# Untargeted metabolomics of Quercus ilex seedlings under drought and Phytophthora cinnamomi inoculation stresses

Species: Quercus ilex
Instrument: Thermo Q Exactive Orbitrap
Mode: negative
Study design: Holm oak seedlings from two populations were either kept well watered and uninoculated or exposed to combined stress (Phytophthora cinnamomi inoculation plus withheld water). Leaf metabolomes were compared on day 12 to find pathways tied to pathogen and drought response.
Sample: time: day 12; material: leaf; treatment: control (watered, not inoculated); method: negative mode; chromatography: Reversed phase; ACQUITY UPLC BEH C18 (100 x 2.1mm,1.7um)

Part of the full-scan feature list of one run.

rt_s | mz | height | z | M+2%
388 | 417.2128 | 1.4e7 | 1 | -
388 | 499.1796 | 1.3e7 | 1 | 4
389 | 112.9855 | 3.6e8 | - | -
389 | 377.1816 | 7.7e7 | 1 | 3
390 | 445.1689 | 3.8e7 | 1 | 3
390 | 723.5036 | 2.8e8 | 1 | 10
390 | 791.4896 | 2.7e7 | 1 | 11
390 | 713.4732 | 1.3e7 | 1 | 34
390 | 775.4735 | 1.1e7 | 1 | 12
391 | 183.1024 | 2.4e7 | 1 | -
392 | 287.1499 | 9.4e7 | 1 | 2
394 | 571.2391 | 1.0e7 | 1 | 6
395 | 116.9284 | 1.8e7 | - | -
395 | 421.2805 | 1.1e7 | 1 | 3
396 | 449.2027 | 1.1e7 | 1 | 3
396 | 112.9855 | 3.6e8 | - | -
396 | 487.1456 | 2.5e7 | 1 | 5
397 | 507.2441 | 2.8e7 | 1 | 5
399 | 96.9695 | 2.3e7 | - | -
399 | 609.1247 | 1.4e7 | 1 | 9
400 | 489.1038 | 1.4e7 | 1 | 6
402 | 199.0975 | 3.3e7 | 1 | -
402 | 393.1765 | 1.6e7 | 1 | 3
402 | 155.1076 | 1.2e7 | 1 | -
402 | 497.1665 | 4.2e7 | 1 | 5
402 | 461.1640 | 1.6e7 | 1 | 4
403 | 243.1236 | 2.0e7 | 1 | 1
404 | 509.2234 | 2.9e7 | 1 | 4
404 | 112.9855 | 3.6e8 | - | -
404 | 577.2862 | 2.3e7 | 1 | 7
405 | 517.1922 | 2.3e7 | 1 | 6
406 | 553.2287 | 1.3e7 | 1 | 7
406 | 511.2396 | 1.0e7 | 1 | 4
407 | 836.5884 | 1.9e8 | 1 | 14
407 | 377.1814 | 2.0e7 | 1 | 3
407 | 445.1689 | 1.6e7 | 1 | 4
407 | 904.5738 | 1.4e7 | 1 | 15
409 | 521.2597 | 1.1e7 | 1 | 6
412 | 112.9855 | 3.6e8 | - | -
412 | 509.2234 | 3.1e7 | 1 | 5
414 | 112.9855 | 3.6e8 | 1 | -
414 | 96.9695 | 2.0e7 | - | -
414 | 557.1636 | 1.1e7 | 1 | 6
415 | 505.1931 | 2.5e8 | 1 | 5
415 | 573.1798 | 4.8e7 | 1 | 5
416 | 495.1507 | 4.7e7 | 1 | -
416 | 445.2442 | 1.7e7 | 1 | 4
417 | 112.9855 | 3.4e8 | 1 | -
417 | 585.2185 | 1.3e7 | 1 | -
418 | 116.9284 | 1.8e7 | - | -
418 | 377.1814 | 9.8e6 | 1 | 4
418 | 509.2240 | 1.1e7 | - | -
420 | 521.2598 | 1.0e7 | 1 | 4
420 | 573.1798 | 3.8e7 | 1 | -
421 | 949.6706 | 3.0e7 | 1 | 18
421 | 507.2084 | 3.6e7 | 1 | -
421 | 575.1959 | 1.2e7 | 1 | -
421 | 593.1298 | 1.0e7 | 1 | 7
424 | 183.1025 | 5.1e7 | 1 | -
424 | 112.9855 | 3.8e8 | 1 | -
424 | 96.9695 | 2.3e7 | - | -
424 | 569.2599 | 2.6e7 | 1 | 7
425 | 112.9855 | 3.3e8 | 1 | -
425 | 481.1715 | 5.4e7 | 1 | 4
425 | 377.1813 | 1.3e7 | 1 | 3
426 | 267.1236 | 1.5e7 | 1 | -
426 | 116.9284 | 1.7e7 | - | -
426 | 519.2082 | 1.5e8 | 1 | 5
427 | 587.1954 | 4.3e7 | 1 | 6
428 | 477.1979 | 6.2e7 | 1 | 5
428 | 545.1847 | 1.7e7 | 1 | 6
429 | 96.9695 | 2.1e7 | - | -
431 | 523.2391 | 1.6e7 | 1 | 5
432 | 559.2001 | 1.0e7 | 1 | 6
432 | 491.2135 | 4.3e7 | 1 | 5
433 | 535.2027 | 1.7e7 | 1 | 5
434 | 112.9855 | 3.6e8 | - | -
434 | 373.1503 | 7.3e7 | 1 | 3
434 | 441.1376 | 2.9e7 | 1 | 4
435 | 112.9855 | 3.7e8 | 1 | -
435 | 116.9284 | 1.9e7 | - | -
435 | 629.1867 | 1.3e7 | 1 | 9
436 | 493.2292 | 3.7e7 | 1 | 5
437 | 499.1820 | 1.4e7 | 1 | 5
437 | 593.1297 | 1.2e7 | 1 | 7
438 | 112.9855 | 3.7e8 | - | -
439 | 96.9695 | 2.2e7 | - | -
441 | 595.2756 | 3.8e7 | 1 | 8
441 | 96.9695 | 1.5e7 | - | -
441 | 507.2079 | 4.4e8 | 1 | 5
441 | 575.1954 | 6.9e7 | 1 | 6
441 | 559.1790 | 1.6e7 | 1 | 5
443 | 491.2137 | 8.5e7 | 1 | 4
443 | 559.2003 | 3.1e7 | 1 | 6
444 | 116.9284 | 1.7e7 | - | -
444 | 112.9855 | 3.4e8 | - | -
444 | 96.9695 | 1.8e7 | - | -
446 | 112.9855 | 3.5e8 | - | -
446 | 575.1953 | 5.6e7 | 1 | 6
446 | 509.2132 | 1.3e7 | 1 | -
